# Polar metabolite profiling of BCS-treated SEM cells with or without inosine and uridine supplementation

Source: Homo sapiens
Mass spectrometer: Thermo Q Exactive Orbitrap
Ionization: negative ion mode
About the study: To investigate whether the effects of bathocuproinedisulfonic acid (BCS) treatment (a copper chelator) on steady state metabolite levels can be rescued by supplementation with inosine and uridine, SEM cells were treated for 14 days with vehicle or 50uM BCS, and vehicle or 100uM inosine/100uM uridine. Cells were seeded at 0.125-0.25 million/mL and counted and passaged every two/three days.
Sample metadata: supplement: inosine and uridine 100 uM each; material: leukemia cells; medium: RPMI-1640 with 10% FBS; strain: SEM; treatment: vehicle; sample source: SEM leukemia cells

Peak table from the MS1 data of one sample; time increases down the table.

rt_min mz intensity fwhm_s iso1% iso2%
9.40 251.041 2.5e5 25 - -
9.40 400.045 2.0e5 16 - -
9.40 440.073 1.6e5 9 - -
9.40 439.052 1.1e5 8 - -
9.42 217.016 9.7e5 28 - -
9.42 601.071 7.3e5 15 - -
9.42 175.034 6.7e5 14 - -
9.42 147.026 6.7e5 14 - -
9.42 161.010 6.6e5 37 - -
9.42 441.069 5.8e5 51 - -
9.42 423.058 4.9e5 37 - -
9.42 147.026 4.7e5 9 - -
9.42 343.028 4.2e5 20 - -
9.42 294.083 3.9e5 9 - -
9.42 583.060 3.2e5 18 - -
9.42 109.042 2.8e5 21 - -
9.42 128.982 2.5e5 20 - -
9.42 557.081 2.1e5 7 - -
9.42 201.022 2.0e5 12 - -
9.42 209.023 1.8e5 12 - -
9.42 410.959 1.8e5 9 - -
9.42 144.032 1.7e5 10 - -
9.42 129.040 1.6e5 23 - -
9.42 247.031 1.6e5 12 - -
9.42 142.016 1.5e5 51 - -
9.42 197.003 1.5e5 28 - -
9.42 367.973 1.5e5 35 - -
9.42 229.012 1.4e5 15 - -
9.42 469.083 1.3e5 22 - -
9.42 183.008 1.3e5 12 - -
9.42 186.954 1.2e5 16 - -
9.42 156.003 1.1e5 38 - -
9.42 82.030 1.0e5 38 - -
9.44 417.053 1.1e6 16 20 -
9.44 279.939 1.1e6 17 12 -
9.44 421.024 5.1e5 19 - -
9.44 209.020 4.4e5 29 - -
9.44 76.012 3.0e5 15 - -
9.44 140.037 2.8e5 18 - -
9.44 172.026 2.7e5 35 - -
9.44 426.938 2.5e5 14 - -
9.44 633.027 2.1e5 9 - -
9.44 304.982 1.9e5 13 - -
9.44 504.009 1.6e5 10 - -
9.44 424.055 1.3e5 12 - -
9.44 302.052 1.2e5 34 - -
9.44 151.995 1.1e5 34 - -
9.46 440.998 8.9e5 15 17 -
9.46 100.040 7.0e5 38 - -
9.46 189.022 3.4e5 15 - -
9.46 396.971 2.8e5 70 - -
9.46 615.016 2.4e5 12 - -
9.46 89.013 2.3e5 27 - -
9.46 454.089 2.0e5 10 - -
9.46 465.070 1.2e5 6 - -
9.46 456.992 1.2e5 13 - -
9.48 233.011 4.8e5 19 - -
9.48 372.003 3.8e5 20 - -
9.48 455.084 3.3e5 12 - -
9.48 116.037 2.4e5 29 - -
9.48 439.035 2.4e5 14 - -
9.48 459.008 1.5e5 12 - -
9.48 261.109 1.1e5 13 - -
9.48 383.065 9.5e4 14 - -
9.50 88.988 5.7e5 20 - -
9.50 422.987 3.0e5 10 - -
9.50 602.987 2.8e5 22 - -
9.50 351.094 2.2e5 52 - -
9.50 536.985 1.3e5 8 - -
9.50 232.015 1.3e5 13 - -
9.50 442.072 1.3e5 8 - -
9.50 77.013 1.1e5 15 - -
9.50 230.000 6.0e4 7 - -
9.52 399.042 1.5e6 16 - -
9.52 415.037 1.5e6 13 19 -
9.52 123.010 1.7e5 45 - -
9.52 153.021 1.5e5 21 - -
9.52 115.042 9.0e4 9 - -
9.52 156.031 8.5e4 21 - -
9.52 139.024 8.2e4 8 - -
9.52 483.080 8.1e4 12 - -
9.54 437.019 4.1e5 12 - -
9.54 91.022 1.5e5 28 - -
9.54 102.020 1.1e5 29 - -
9.54 421.041 8.1e4 9 - -
9.56 395.083 1.6e5 12 - -
9.56 174.966 1.2e5 9 - -
9.56 171.104 1.0e5 10 - -
9.56 381.005 8.4e4 12 - -
9.56 88.040 7.3e4 13 - -
9.58 80.965 1.1e6 469 - -
9.58 223.025 1.6e5 24 - -
9.58 285.025 1.5e5 22 - -
9.58 382.052 1.4e5 26 - -
9.58 453.993 9.9e4 14 - -
9.58 422.004 7.4e4 9 - -
9.60 103.004 9.4e5 21 - -
9.60 76.970 3.9e5 144 - -
9.60 368.966 9.3e4 16 - -
9.60 246.975 8.1e4 15 - -
9.60 333.047 6.4e4 7 - -
9.62 201.005 1.3e6 27 - -
9.62 175.034 2.9e5 15 - -
9.62 259.022 2.9e5 15 - -
9.62 205.000 2.6e5 50 - -
9.62 81.046 1.6e5 39 - -
9.62 531.084 1.5e5 12 - -
9.62 367.070 9.3e4 24 - -
9.62 182.994 8.9e4 14 - -
9.64 407.083 3.2e5 24 - -
9.64 168.014 1.1e5 26 - -
9.64 276.987 1.1e5 26 - -
9.64 359.026 8.8e4 7 - -
9.64 460.078 8.7e4 7 - -
9.64 603.991 7.0e4 8 - -
9.64 294.180 6.8e4 13 - -
9.66 245.972 9.6e5 27 - -
9.66 333.059 6.1e5 15 - -
9.66 154.982 1.8e5 44 - -
9.66 322.980 1.8e5 34 - -
9.66 364.041 1.5e5 27 - -
9.66 425.094 1.1e5 22 - -
9.66 206.031 7.7e4 9 - -
9.67 194.998 2.8e5 10 - -
9.67 291.036 1.6e5 37 - -
9.67 382.550 1.4e5 19 - -
9.67 248.973 8.8e4 10 - -
9.67 274.002 7.7e4 12 - -
9.69 279.036 2.2e5 40 - -
9.69 199.171 1.4e5 30 - -
9.69 422.075 1.0e5 9 - -
9.71 295.885 2.7e5 30 - -
9.71 440.073 1.5e5 20 - -
9.71 431.083 1.0e5 17 - -
9.71 442.073 1.0e5 12 - -
9.73 137.026 1.2e5 36 - -
9.73 168.031 8.8e4 15 - -
9.75 369.031 3.3e5 15 - -
9.75 133.010 2.2e5 6 - -
9.75 410.988 1.7e5 13 - -
9.75 397.032 1.4e5 15 - -
9.75 148.995 1.1e5 37 - -
9.75 132.974 6.6e4 13 - -
9.77 175.018 5.9e5 17 - -
9.77 175.034 5.4e5 6 - -
9.77 175.020 5.2e5 6 - -
9.77 503.054 4.9e5 5 - -
9.77 294.083 3.7e5 5 - -
9.77 293.051 3.4e5 24 - -
9.77 276.073 2.5e5 8 - -
9.77 175.038 1.6e5 19 - -
9.77 318.036 1.5e5 12 - -
9.77 297.883 1.5e5 28 - -
9.77 133.056 1.3e5 12 - -
9.77 260.992 1.3e5 31 - -
9.77 175.011 1.2e5 13 - -
9.77 202.037 1.2e5 31 - -
9.77 227.202 1.2e5 34 - -
9.77 387.042 1.2e5 14 - -
9.77 172.959 1.2e5 17 - -
9.77 555.065 1.1e5 9 - -
9.77 203.021 1.1e5 15 - -
9.77 137.037 1.0e5 9 - -
9.77 278.998 1.0e5 26 - -
9.77 549.091 1.0e5 17 - -
9.77 191.030 9.8e4 8 - -
9.77 216.020 8.5e4 15 - -
9.77 393.067 7.8e4 13 - -
9.77 308.992 7.6e4 8 - -
9.77 406.010 6.6e4 9 - -
9.79 376.021 1.3e6 14 - -
9.79 394.031 1.1e6 15 - -
9.79 337.041 9.5e5 17 17 -
9.79 350.042 7.9e5 13 - -
9.79 332.031 7.3e5 13 - -
9.79 221.031 2.3e5 14 - -
9.79 203.001 2.0e5 14 - -
9.79 159.012 1.8e5 12 - -
9.79 364.057 1.4e5 12 - -
9.79 336.327 1.3e5 33 - -
9.79 417.067 1.1e5 24 - -
9.79 184.980 1.0e5 34 - -
9.79 236.988 1.0e5 10 - -
9.79 131.017 9.9e4 23 - -
9.81 348.026 1.2e6 16 - -
9.81 275.021 1.1e6 9 14 -
9.81 318.015 9.1e5 8 - -
9.81 305.032 6.4e5 13 - -
9.81 362.005 6.0e5 12 - -
9.81 396.031 5.6e5 16 - -
9.81 578.960 3.3e5 28 24 -
9.81 239.078 3.3e5 15 - -
9.81 321.027 3.3e5 15 - -
9.81 274.025 2.5e5 9 - -
9.81 247.027 2.2e5 8 - -
9.81 304.037 1.6e5 14 - -
9.81 451.053 1.5e5 13 - -
9.81 445.053 1.2e5 8 - -
9.81 137.029 9.5e4 8 - -
9.81 119.018 9.2e4 8 - -
